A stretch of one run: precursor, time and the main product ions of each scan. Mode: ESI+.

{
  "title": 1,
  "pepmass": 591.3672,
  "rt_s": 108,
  "msms": [[249.1572,100],[365.1360,25],[250.1614,18],[366.1435,6],[517.7226,6],[560.6299,6],[568.0356,6],[582.4553,6],[167.0471,6],[581.5775,6],[589.0793,6],[151.1283,5],[248.9390,5],[511.0356,5],[272.1190,5],[395.0921,5],[431.0549,5],[511.1704,5],[110.0703,5],[225.0903,5],[249.2465,5],[253.1634,5],[325.0618,5],[571.5079,5],[453.1169,5],[332.9427,4],[454.5146,4],[495.0542,4]]
}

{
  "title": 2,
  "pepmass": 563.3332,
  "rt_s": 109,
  "msms": [[249.1575,100],[250.1603,16],[337.1059,12],[365.1390,4],[385.1927,4],[249.0428,3],[512.5564,3],[535.0334,3],[547.7455,3],[460.8398,3],[558.6550,3],[485.4625,3],[509.9804,3],[149.0667,3],[258.0971,3],[561.6713,3],[105.0358,3],[115.9520,3],[370.0025,3],[507.4916,3],[222.1590,3],[529.1677,3],[185.2267,3],[309.0841,3],[406.9369,3],[466.5166,3],[532.6217,3],[540.6124,3]]
}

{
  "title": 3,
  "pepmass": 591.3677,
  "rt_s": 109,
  "msms": [[249.1574,100],[365.1363,42],[250.1594,34],[367.1386,9],[337.1026,7],[366.1408,6],[124.0883,6],[499.1063,6],[176.9388,5],[494.1262,5],[571.5339,5],[586.7872,5],[249.0993,5],[421.1443,5],[441.2279,5],[587.0376,5],[587.7652,5],[197.0391,5],[215.0339,5],[221.0610,5],[265.1071,5],[334.0614,5],[469.2561,5],[580.4950,5],[165.0796,4],[230.1296,4],[356.0627,4],[379.0947,4]]
}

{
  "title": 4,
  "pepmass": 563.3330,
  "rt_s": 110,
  "msms": [[249.1571,100],[337.1048,19],[250.1588,19],[365.1361,8],[394.6819,3],[480.2247,3],[531.3014,3],[195.0794,3],[244.1414,3],[554.2703,3],[186.1263,3],[391.0446,3],[458.7170,3],[131.0831,3],[136.0530,3],[199.0313,3],[293.0309,3],[338.1141,3],[560.8097,3],[561.7659,3],[110.9756,2],[176.9918,2],[251.1627,2],[275.0957,2],[311.0624,2],[419.1477,2],[453.8798,2],[498.4849,2]]
}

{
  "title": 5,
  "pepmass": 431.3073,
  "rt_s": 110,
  "msms": [[233.0763,100],[111.0779,72],[266.0457,52],[402.9802,52],[149.0630,47],[249.1578,47],[404.9062,47],[421.4955,47],[129.1125,45],[155.0447,45],[227.0337,43],[290.9483,43],[110.0709,41],[112.0842,41],[187.1040,41],[409.0857,41],[419.8970,41],[116.0745,40],[119.0641,40],[331.1681,40],[161.0935,38],[163.0958,38],[275.0693,38],[413.2594,38],[101.0799,36],[105.0346,36],[130.0971,36],[210.0861,36]]
}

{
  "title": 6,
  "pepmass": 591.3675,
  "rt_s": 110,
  "msms": [[249.1569,100],[365.1353,24],[250.1594,17],[366.1387,10],[251.1527,8],[367.1402,6],[412.0709,6],[431.0680,6],[182.0450,5],[183.0093,5],[300.1183,5],[450.5060,5],[251.1307,5],[275.0693,5],[278.1776,4],[281.0267,4],[396.1645,4],[466.1949,4],[223.0402,4],[248.9918,4],[305.0152,4],[314.1628,4],[346.0981,4],[451.0927,4],[548.0437,4],[162.0994,4],[409.2264,4],[426.2355,4]]
}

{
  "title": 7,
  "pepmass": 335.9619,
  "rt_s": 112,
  "msms": [[110.0698,100],[331.6697,100],[229.1163,73],[330.2028,67],[149.0583,65],[150.0598,63],[334.0958,56],[151.0665,54],[332.1747,54],[334.1887,54],[187.0632,50],[159.1116,48],[331.8124,48],[171.0775,46],[176.1015,46],[304.0576,46],[271.0700,44],[276.1652,44],[281.0867,44],[141.0973,42],[199.1098,42],[228.0624,42],[281.1501,42],[102.0508,40],[145.0488,40],[156.0961,40],[210.9659,40],[293.0445,40]]
}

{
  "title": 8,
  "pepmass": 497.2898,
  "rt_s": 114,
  "msms": [[337.1085,100],[365.1411,98],[121.0822,82],[495.2010,63],[357.6967,61],[424.2265,59],[431.7287,57],[380.1890,53],[419.0988,53],[460.6693,53],[494.1998,53],[157.1104,51],[447.0984,51],[326.6860,49],[495.4399,49],[495.4886,49],[105.0275,47],[166.0544,47],[214.1078,47],[235.1271,47],[342.1922,47],[437.7104,47],[127.9944,45],[197.0978,45],[202.1229,45],[244.1320,45],[280.1109,45],[295.1240,45]]
}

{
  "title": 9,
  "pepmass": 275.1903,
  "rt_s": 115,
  "msms": [[147.0764,100],[111.0797,95],[257.1491,87],[129.0655,76],[130.0488,48],[188.0691,39],[240.1224,36],[205.0963,31],[258.1543,27],[101.0711,19],[146.0585,17],[131.0528,16],[118.0644,15],[148.0768,14],[239.1414,13],[128.1067,11],[173.0556,10],[112.0814,9],[212.1274,8],[191.1285,8],[132.0454,7],[132.0796,7],[187.0863,7],[194.1152,6],[215.1213,6],[253.0561,6],[146.9971,6],[234.9502,6]]
}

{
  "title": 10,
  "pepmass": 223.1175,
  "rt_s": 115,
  "msms": [[221.0846,100],[113.9589,76],[116.0762,76],[140.0427,76],[200.0872,76],[206.0966,70],[135.0783,67],[144.9577,67],[185.0184,67],[193.0850,67],[105.0336,64],[144.0519,64],[191.0240,64],[205.0809,64],[197.0586,61],[98.9722,58],[117.0034,58]]
}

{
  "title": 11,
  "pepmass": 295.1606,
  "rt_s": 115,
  "msms": [[166.0846,100],[120.0821,79],[279.1310,49],[262.1076,40],[278.1024,32],[103.0534,28],[211.0673,24],[232.0959,24],[280.1152,24],[151.0453,21],[195.0376,21],[276.1144,19],[233.1001,19],[135.0830,18],[177.0331,18],[231.1048,18],[257.2455,17],[269.1238,17],[147.0791,16],[149.0629,16],[192.0642,16],[105.0295,15],[121.0809,15],[149.0046,15],[104.0558,15],[130.0482,15],[161.1363,15],[169.0588,15]]
}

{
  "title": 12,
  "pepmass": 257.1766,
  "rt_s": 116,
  "msms": [[147.0759,100],[130.0501,83],[111.0800,66],[129.0656,57],[128.1055,25],[131.0537,19],[112.0826,18],[101.0712,15],[148.0781,12],[215.1447,11],[239.1322,11],[116.0633,10],[154.0065,10],[158.0645,10],[187.1773,9],[105.0397,9],[186.0204,9],[199.1321,9],[97.0962,8],[131.0307,8],[153.0507,8],[193.0817,8],[226.0909,8],[255.1649,8],[153.0876,8],[181.0484,8],[237.2260,8],[240.0609,8]]
}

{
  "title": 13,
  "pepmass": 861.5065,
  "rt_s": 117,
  "msms": [[587.2606,100],[588.2606,32],[183.0435,20],[201.0548,14],[329.1125,10],[268.0960,9],[373.1013,8],[185.0220,7],[589.2665,7],[184.0484,6],[209.0600,5],[251.0712,5],[593.2267,5],[269.0807,5],[271.0920,5],[221.0460,4],[312.0847,4],[243.0695,4],[245.0443,4],[210.0806,4],[227.0353,4],[209.0227,4],[203.0323,3],[227.0709,3],[501.1887,3],[286.1054,3],[292.0997,3],[592.2270,3]]
}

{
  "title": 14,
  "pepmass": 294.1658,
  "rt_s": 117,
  "msms": [[276.1228,100],[285.1269,59],[251.1056,32],[277.1257,29],[221.0843,17],[203.0324,13],[286.1284,13],[192.0668,13],[130.0476,13],[129.0694,13],[269.1200,12],[169.0582,11],[280.1180,11],[151.0492,11],[185.0277,10],[252.1163,9],[142.0173,8],[279.1280,8],[124.0080,7],[152.0275,7],[219.0847,7],[111.0823,7],[210.0771,7],[221.0390,7],[278.1256,7],[288.1182,6],[170.0439,6],[275.9270,6]]
}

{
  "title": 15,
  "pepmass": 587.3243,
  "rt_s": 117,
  "msms": [[313.1153,100],[315.1125,18],[501.1898,12],[312.7615,11],[97.9906,10],[265.1296,10],[220.0658,10],[450.2607,10],[203.0849,10],[201.0548,9],[297.1494,9],[124.0046,8],[311.1672,8],[312.0902,8],[551.7495,8],[585.1745,8],[130.0448,8],[142.0164,8],[203.1416,8],[316.2286,8],[173.1221,8],[183.0387,8],[567.1927,8],[314.1137,6],[209.0194,5]]
}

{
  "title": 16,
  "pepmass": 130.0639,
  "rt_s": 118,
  "msms": [[113.0945,100],[128.1045,94],[102.0516,62],[84.0415,59],[115.0779,59]]
}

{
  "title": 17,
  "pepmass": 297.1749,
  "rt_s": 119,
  "msms": [[279.1317,100],[280.1157,84],[169.0586,49],[211.0679,45],[151.0486,28],[123.0527,25],[152.0333,17],[262.1048,17],[281.1158,14],[195.0349,13],[169.0865,8],[251.1271,8],[257.2419,8],[166.0535,7],[168.8017,6],[252.1164,6],[205.2383,6],[295.1548,6],[194.0457,5],[254.1547,5],[98.9860,5],[111.0802,5],[211.0986,5],[261.1170,5],[130.0494,5],[150.0524,5],[213.0699,5],[232.1003,5]]
}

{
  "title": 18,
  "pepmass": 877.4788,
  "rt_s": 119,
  "msms": [[603.2311,100],[199.0165,38],[604.2361,37],[217.0264,30],[602.2247,20],[605.2306,11],[224.9947,11],[283.0717,11],[198.0103,10],[157.0027,9],[231.0068,9],[175.0209,8],[200.0149,7],[200.9951,7],[285.0883,7],[517.1542,7],[157.9902,7],[215.0331,6],[265.0624,6],[243.0067,6],[198.9806,6],[172.9988,6],[266.0723,6],[216.0210,5],[297.1442,5],[516.1658,5],[317.0797,5],[601.2382,5]]
}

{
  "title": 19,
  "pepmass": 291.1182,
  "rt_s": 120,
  "msms": [[139.0387,100],[123.0437,56],[165.0543,18],[207.0657,15],[147.0444,15],[140.0428,8],[115.0534,6],[273.0779,5],[249.0748,4],[161.0602,4],[119.0490,4],[151.0396,4],[163.0367,4],[105.0319,3],[169.0490,3],[189.0562,3],[111.0425,3],[166.0565,3],[124.0483,3],[276.1236,3],[181.0493,3],[107.0469,3],[221.0847,3],[147.0728,2],[121.0298,2]]
}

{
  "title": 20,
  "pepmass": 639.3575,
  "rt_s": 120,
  "msms": [[297.1416,100],[365.1352,22],[279.1351,14],[298.1434,12],[362.1856,6],[275.1606,6],[366.1384,5],[344.1848,4],[563.2181,4],[299.1446,4],[110.0726,3],[162.0184,3],[167.1270,3],[216.0907,3],[269.1170,3],[129.0673,3],[152.0391,3],[239.1470,3],[262.1132,3],[151.0479,3],[169.0603,3],[197.9836,3],[281.1267,3],[365.0439,3],[120.0837,3],[129.0989,3],[206.0567,3],[285.9979,3]]
}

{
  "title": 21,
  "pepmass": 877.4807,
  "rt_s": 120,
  "msms": [[603.2332,100],[604.2357,39],[199.0139,32],[602.2212,15],[311.0768,13],[175.0125,12],[219.0043,12],[243.0080,11],[275.1606,11],[200.9920,10],[588.2536,10],[224.9951,9],[224.0389,9],[719.8969,9],[157.0101,9],[284.0697,9],[285.0902,8],[652.7573,8],[176.0065,8],[605.2478,8],[722.8819,8],[179.9959,7],[215.9358,7],[216.0214,7],[254.9987,7],[255.0590,7],[258.0525,7],[297.1452,7]]
}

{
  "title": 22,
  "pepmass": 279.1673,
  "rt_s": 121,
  "msms": [[162.0222,100],[262.1113,36],[116.0153,20],[159.0828,14],[144.0110,12],[259.1565,10],[163.0266,8],[149.0804,7],[164.0224,7],[179.0469,7],[263.1120,6],[148.0791,5],[101.0719,5],[192.0367,4],[146.1139,4],[159.1162,4],[240.1257,4],[242.1370,4],[147.0719,4],[180.9548,4],[257.1463,4],[259.0531,4],[165.1180,4],[277.0877,4],[116.0484,4],[119.0359,4],[131.0718,4],[132.0592,4]]
}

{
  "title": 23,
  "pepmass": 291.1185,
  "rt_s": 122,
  "msms": [[139.0391,100],[123.0439,69],[165.0536,29],[162.0221,28],[147.0447,25],[207.0650,21],[276.0913,16],[140.0406,11],[258.0784,11],[97.0621,10],[190.0900,9],[169.0492,9],[135.0434,8],[200.0729,7],[249.0730,7],[145.0506,7],[273.0736,6],[124.0474,6],[161.0590,5],[172.0769,5],[143.0468,5],[179.0691,5],[204.1240,5],[144.0118,5],[163.0399,5],[146.0538,4],[115.0535,4],[163.0217,4]]
}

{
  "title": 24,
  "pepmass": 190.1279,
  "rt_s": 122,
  "msms": [[144.1012,100],[101.0919,11],[144.0114,10],[151.0527,6],[166.0569,6],[131.0695,6],[118.0825,5],[142.1344,5],[173.0831,5],[184.1519,5],[141.0539,5],[167.1259,5],[167.9583,5],[175.0583,5],[170.0570,5],[127.0626,5],[154.9753,5],[174.9005,5],[188.1252,5],[125.1035,4],[130.0676,4],[145.1048,4],[188.0740,4]]
}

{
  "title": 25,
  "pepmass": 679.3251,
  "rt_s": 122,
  "msms": [[365.1361,100],[337.1043,51],[366.1389,29],[677.2792,11],[677.3206,9],[338.1046,9],[677.6052,6],[340.1064,6],[199.0692,6],[622.9430,6],[408.1252,6],[672.2645,6],[677.7709,6],[130.0517,5],[251.0141,5],[271.1790,5],[676.3013,5],[113.0778,5],[275.1514,5],[474.0967,5],[676.9378,5],[291.0908,5],[128.0529,5],[226.1179,5],[315.1185,5],[601.7831,5],[603.0469,5],[666.2905,5]]
}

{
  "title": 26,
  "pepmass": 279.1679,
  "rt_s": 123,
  "msms": [[162.0223,100],[262.1110,36],[144.0105,14],[116.0161,11],[159.0838,8],[163.0238,8],[263.1158,6],[164.0175,5],[130.0508,4],[179.0454,2],[145.0141,2]]
}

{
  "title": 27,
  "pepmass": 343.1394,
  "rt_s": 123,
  "msms": [[163.0760,100],[105.0333,62],[181.0473,35],[164.0779,19],[227.1753,19],[106.0391,17],[325.0945,15],[129.1035,13],[193.0499,12],[130.0495,11],[199.0600,11],[123.0441,9],[140.0499,9],[182.0539,8],[155.0745,8],[255.0433,8],[298.1962,8],[265.1075,7],[201.1012,7],[165.0824,7],[341.1616,7],[326.0900,7],[97.0669,6],[200.9771,6],[241.0016,6],[257.1241,6],[332.1350,6],[172.0620,6]]
}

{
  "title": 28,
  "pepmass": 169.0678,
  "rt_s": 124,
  "msms": [[141.0539,100],[109.0272,44],[111.0080,33],[126.0307,25],[142.0588,18],[109.0650,15],[151.0414,14],[154.0226,13],[125.0641,12],[111.0438,8],[109.0488,8],[144.0234,8],[147.0334,8],[150.0624,7],[123.0812,7],[167.1069,7],[124.0508,7],[126.0656,7],[148.0840,7],[151.0748,7],[164.9674,7],[151.0257,6]]
}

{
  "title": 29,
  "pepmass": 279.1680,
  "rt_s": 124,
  "msms": [[162.0219,100],[262.1111,100],[244.1016,28],[144.0104,25],[159.0824,18],[130.0499,17],[263.1115,17],[116.0177,10],[164.0184,8],[112.0371,7],[163.0224,6],[176.1120,6],[245.1053,5],[145.0128,4],[264.1066,4],[132.0569,4],[277.1631,4],[131.0514,3],[86.9869,3],[133.0779,3],[141.0736,3],[183.0289,3],[220.0046,3],[277.1010,3],[120.0925,3],[207.1369,3],[271.1495,3],[117.0809,3]]
}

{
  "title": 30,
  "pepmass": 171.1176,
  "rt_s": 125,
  "msms": [[169.0499,100],[141.0540,80],[111.0083,40],[151.0384,32],[109.0284,26],[126.0334,22],[159.0685,19],[143.0562,18],[111.0412,17],[155.0694,17],[161.0405,17],[153.0941,16],[111.0258,15],[125.0625,15],[142.0573,15],[150.0161,15],[152.1028,15],[154.0264,15],[165.0899,15],[139.0376,15],[95.0473,14],[142.0924,14],[127.1142,13],[124.0175,13],[155.0909,11],[109.0678,11]]
}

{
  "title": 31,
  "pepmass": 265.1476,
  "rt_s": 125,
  "msms": [[130.0491,100],[147.0768,43],[129.0640,43],[247.1350,23],[136.0736,22],[175.0798,17],[219.1173,15],[265.1441,13],[176.1120,12],[207.0992,12],[110.0705,12],[119.0880,12],[175.1118,11],[105.0337,11],[263.1395,11],[217.1204,11],[120.0829,9],[165.0924,9],[246.0888,8],[146.0778,8],[91.0553,7],[132.0592,7],[135.0783,7],[201.0925,7],[229.1180,7],[135.0530,7],[131.0493,7],[161.0556,7]]
}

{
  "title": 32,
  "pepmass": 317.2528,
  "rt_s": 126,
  "msms": [[171.0993,100],[149.0579,20],[105.0328,6],[172.1036,5],[150.0627,4],[129.1017,3],[282.1758,3],[231.1381,3],[173.1281,3],[257.0982,2]]
}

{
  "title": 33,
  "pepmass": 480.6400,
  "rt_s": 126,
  "msms": [[331.1467,100],[110.0727,82],[352.1583,56],[281.1298,51],[261.1082,45],[473.2612,42],[147.0405,41],[423.2480,41],[434.9234,41],[477.9144,41],[204.0068,40],[418.8950,38],[465.1647,38],[126.0292,37],[156.9043,37],[443.4774,36],[144.9960,34],[324.8449,34],[363.8557,34],[389.0966,34],[112.0925,33],[129.1060,33],[166.0645,33],[386.2624,33],[423.2030,33],[467.2382,33],[111.0907,32],[157.0064,32]]
}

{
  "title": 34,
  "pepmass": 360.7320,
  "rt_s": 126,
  "msms": [[163.0738,100],[286.1538,65],[344.1570,46],[258.1568,29],[159.0915,26],[164.0787,24],[105.0336,21],[356.4392,20],[130.0669,15],[359.1488,14],[167.0709,14],[356.1910,13],[187.0872,12],[186.1279,11],[241.1348,11],[345.1616,10],[235.0827,10],[170.0590,9],[145.0726,9],[111.0796,8],[250.0824,8],[345.0887,8],[343.1489,8],[359.1625,8],[247.0919,8],[175.1117,7],[213.1406,7],[334.1449,7]]
}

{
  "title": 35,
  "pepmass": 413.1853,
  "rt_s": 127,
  "msms": [[281.0991,100],[136.0614,35],[162.0404,23],[282.0997,17],[119.0351,13],[265.1530,10],[234.0775,9],[298.0520,9],[268.1001,8],[171.1035,5],[211.0186,5],[163.0457,5],[283.0978,5],[177.0307,5],[299.0521,5],[356.1040,4],[267.9765,4],[145.0678,4],[132.0043,4],[137.0547,4],[215.9912,4],[120.0678,3],[248.1057,3],[307.1228,3],[336.6610,3],[120.0336,3],[211.1073,3],[211.9951,3]]
}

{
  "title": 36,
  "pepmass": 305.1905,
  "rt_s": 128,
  "msms": [[137.0594,100],[122.0357,16],[138.0629,13],[241.0840,8],[94.0396,6],[275.1120,5],[285.1189,5],[129.1034,5],[155.0360,5],[247.0794,4],[256.1332,4],[177.0349,3],[159.0734,3],[209.0719,3],[235.1117,3],[247.1309,3],[249.1275,3],[147.0437,3],[155.1271,3],[197.1674,3],[200.1034,3],[139.0914,3],[160.0051,3],[161.0555,3],[191.0240,3],[207.1397,3],[211.0659,3],[287.0612,3]]
}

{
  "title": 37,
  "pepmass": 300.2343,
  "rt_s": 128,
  "msms": [[137.0597,100],[147.0758,59],[283.1729,53],[133.0857,45],[130.0503,41],[177.1112,36],[127.0749,35],[129.0666,25],[284.1743,18],[155.0698,14],[122.0364,14],[148.0790,11],[238.1072,11],[241.0854,10],[257.2476,10],[298.1390,10],[157.1354,9],[239.1447,8],[94.0409,7],[172.1035,7],[235.0225,7],[285.2787,7],[216.0233,7],[228.0532,7],[283.1302,7],[147.0453,7],[220.0688,7],[229.0842,7]]
}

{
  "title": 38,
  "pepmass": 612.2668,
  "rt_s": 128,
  "msms": [[594.1871,100],[595.1930,35],[235.0215,17],[111.0812,17],[596.1906,15],[519.1578,12],[130.0499,12],[110.0704,10],[199.0699,10],[355.0708,9],[107.0614,8],[337.1058,8],[167.0498,8],[421.0830,8],[309.1427,8],[537.1698,7],[538.1677,7],[285.1122,7],[297.1401,7],[120.0758,6],[165.0515,6],[268.1067,6],[493.7152,6],[143.0038,6],[194.1224,6],[511.9983,6],[520.1514,6],[550.9094,6]]
}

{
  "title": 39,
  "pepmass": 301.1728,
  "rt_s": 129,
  "msms": [[137.0593,100],[147.0758,28],[130.0494,15],[127.0741,12],[273.1104,9],[129.0647,9],[155.0705,9],[138.0633,9],[122.0343,9],[152.0600,5],[94.0412,4],[213.0894,3],[241.0860,3],[299.1465,2],[258.0905,2],[283.1809,2],[241.0166,2],[148.0787,2],[131.0501,2]]
}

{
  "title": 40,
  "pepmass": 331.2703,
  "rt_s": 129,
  "msms": [[149.0590,100],[171.0950,33],[105.0323,32],[120.0780,26],[167.0713,19],[172.1060,18],[203.1476,18],[260.1483,16],[245.1561,15],[204.1544,15],[183.0897,14],[131.0647,14],[115.0879,13],[192.8805,13],[106.0406,12],[129.0016,12],[158.0769,12],[316.2061,12],[137.0542,12],[142.0211,12],[244.1548,12],[279.1563,12],[314.2082,12],[117.0700,11],[124.0439,11],[155.0717,11],[160.0704,11],[188.0704,11]]
}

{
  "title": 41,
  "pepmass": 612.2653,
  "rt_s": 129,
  "msms": [[293.1526,100],[294.1552,39],[179.0462,18],[162.0201,17],[295.1489,17],[116.0166,12],[181.0457,12],[315.1368,11],[299.1426,10],[594.1843,9],[180.0491,9],[259.1264,9],[118.0703,8],[606.7772,8],[105.0641,8],[460.1952,8],[328.0994,8],[521.9021,8],[604.2429,8],[321.1002,7],[93.0428,7],[153.0604,7],[197.1087,7],[270.1320,7],[117.0549,7],[151.1063,7],[163.0202,7],[251.1276,7]]
}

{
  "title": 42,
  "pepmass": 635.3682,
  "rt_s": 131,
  "msms": [[293.1525,100],[179.0484,39],[162.0219,18],[116.0159,8],[294.1555,7],[365.1378,5],[144.0104,3],[296.1505,3],[295.1481,2],[337.1072,2],[366.1016,2],[125.0623,2]]
}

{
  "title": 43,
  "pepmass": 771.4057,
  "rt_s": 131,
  "msms": [[293.1524,100],[162.0216,35],[294.1586,23],[179.0473,22],[501.1703,18],[144.0112,15],[185.0788,13],[502.1576,12],[295.1494,12],[424.1687,10],[116.0155,10],[413.1540,9],[736.3390,9],[180.0527,8],[769.1036,8],[709.2985,8],[209.0928,8],[110.0716,7],[233.0704,7],[268.0317,7],[768.8665,7],[268.1131,7],[376.1504,7],[674.7661,7],[715.1934,7],[153.0541,7],[292.8536,7],[762.6824,7]]
}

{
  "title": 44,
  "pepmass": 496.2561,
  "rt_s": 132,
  "msms": [[185.0802,100],[153.0543,23],[347.1341,16],[125.0591,14],[154.0602,13],[281.0994,11],[170.0563,10],[263.0916,8],[186.0826,6],[241.1409,6],[251.0918,6],[155.0326,5],[337.0927,5],[259.0782,5],[369.2493,5],[317.1233,5],[252.0922,4],[299.1151,4],[194.0567,4],[192.0778,4],[385.1128,4],[170.9733,4],[386.0638,3],[105.0396,3],[120.0836,3],[139.0400,3],[185.0372,3],[423.1866,3]]
}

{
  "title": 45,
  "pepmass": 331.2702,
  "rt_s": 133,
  "msms": [[167.0707,100],[149.0595,95],[137.0605,89],[105.0337,49],[303.1199,22],[123.0453,20],[168.0699,20],[106.0410,16],[138.0607,15],[143.1227,14],[150.0629,14],[165.0680,14],[122.0359,14],[152.0551,13],[244.1815,11],[164.0110,10],[288.0918,10],[208.0449,9],[225.1025,9],[116.0676,9],[155.0866,9],[188.0699,9],[213.1168,9],[124.1082,8],[171.0799,8],[197.0705,8],[216.1139,8],[130.0788,8]]
}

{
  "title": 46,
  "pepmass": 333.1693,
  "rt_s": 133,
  "msms": [[167.0694,100],[149.0589,81],[137.0587,64],[188.0704,37],[122.0365,24],[123.0419,15],[105.0318,15],[205.0984,13],[303.1205,12],[168.0750,10],[118.0637,10],[144.0815,10],[159.0901,9],[150.0612,9],[271.0917,8],[138.0615,7],[317.1139,7],[331.2318,7],[124.0475,6],[146.0571,6],[316.1248,6],[211.0737,6],[283.0983,6],[155.0857,5],[225.1033,5],[143.0721,5],[224.1041,4],[296.8444,4]]
}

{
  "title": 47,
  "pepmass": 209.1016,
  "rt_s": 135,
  "msms": [[149.0609,100],[178.0625,83],[121.0629,45],[194.0564,44],[105.0331,43],[189.0560,43],[191.1036,35],[189.1025,32],[139.0397,30],[207.0623,30],[141.0679,29],[136.0145,28],[171.0407,28],[181.0817,28],[149.1259,27],[151.1087,27],[125.1113,26],[131.0784,26],[161.0605,26],[175.0724,26],[193.0973,26],[195.0680,26],[109.9994,24],[115.0523,24],[133.1006,24],[135.0782,24],[163.0356,24],[166.0618,24]]
}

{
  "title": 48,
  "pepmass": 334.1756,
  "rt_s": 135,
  "msms": [[149.0591,100],[146.0595,23],[205.0985,22],[162.0258,19],[167.0715,19],[317.1158,16],[137.0604,14],[105.0323,14],[188.0710,13],[152.0609,12],[115.0537,12],[118.0653,11],[268.1032,9],[128.0662,8],[159.0899,8],[117.0571,8],[229.1683,8],[225.0993,8],[143.0156,7],[207.0851,7],[269.0807,7],[280.9663,7],[168.1333,7],[220.0775,7],[297.1321,7],[304.1234,7],[106.0381,6],[178.1174,6]]
}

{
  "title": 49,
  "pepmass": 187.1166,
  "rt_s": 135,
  "msms": [[153.0543,100],[185.0804,81],[154.0618,41],[125.0594,26],[123.0794,26],[151.0736,15],[111.0435,14],[124.0822,14],[110.0362,12],[169.0842,11],[101.0948,9],[139.0384,8],[152.0798,8],[161.0613,8],[184.1566,7],[155.0683,7],[105.0671,7],[155.0312,7],[127.0428,6],[152.9989,6],[170.0591,6],[140.0637,5],[95.0130,5],[95.0848,5],[133.0665,5],[142.0661,5],[95.0480,5],[168.1152,4]]
}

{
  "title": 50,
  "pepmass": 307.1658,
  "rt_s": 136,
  "msms": [[162.0213,100],[179.0477,83],[144.0112,16],[214.0894,14],[163.0239,10],[116.0162,8],[111.0793,7],[129.0921,7],[164.0184,7],[180.0505,6],[181.0420,5],[289.1236,5],[185.0814,5],[204.1060,5],[290.1060,5],[287.0339,4],[165.0869,4],[187.0982,4],[186.0921,4],[153.0492,4],[147.0861,3],[189.0997,3],[215.0939,3],[234.9956,3],[278.1008,3],[290.1349,3],[155.1013,2],[190.0907,2]]
}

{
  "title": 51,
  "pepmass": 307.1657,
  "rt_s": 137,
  "msms": [[162.0225,100],[179.0476,79],[165.0862,12],[163.0252,10],[129.0895,9],[144.0108,8],[181.0448,8],[180.0498,7],[290.1065,6],[214.0896,6],[206.0985,5],[186.0960,5],[166.0911,5],[111.0798,4],[289.1194,4],[160.0945,4],[204.1031,3],[116.0158,3],[164.0198,3],[267.0494,3],[215.0914,3],[205.0973,3],[290.1624,3],[170.1449,3],[288.1405,3],[291.1078,3],[170.0593,2],[265.0647,2]]
}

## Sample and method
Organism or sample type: Homo sapiens
Instrument: maXis
This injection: material: skin swab
Dataset: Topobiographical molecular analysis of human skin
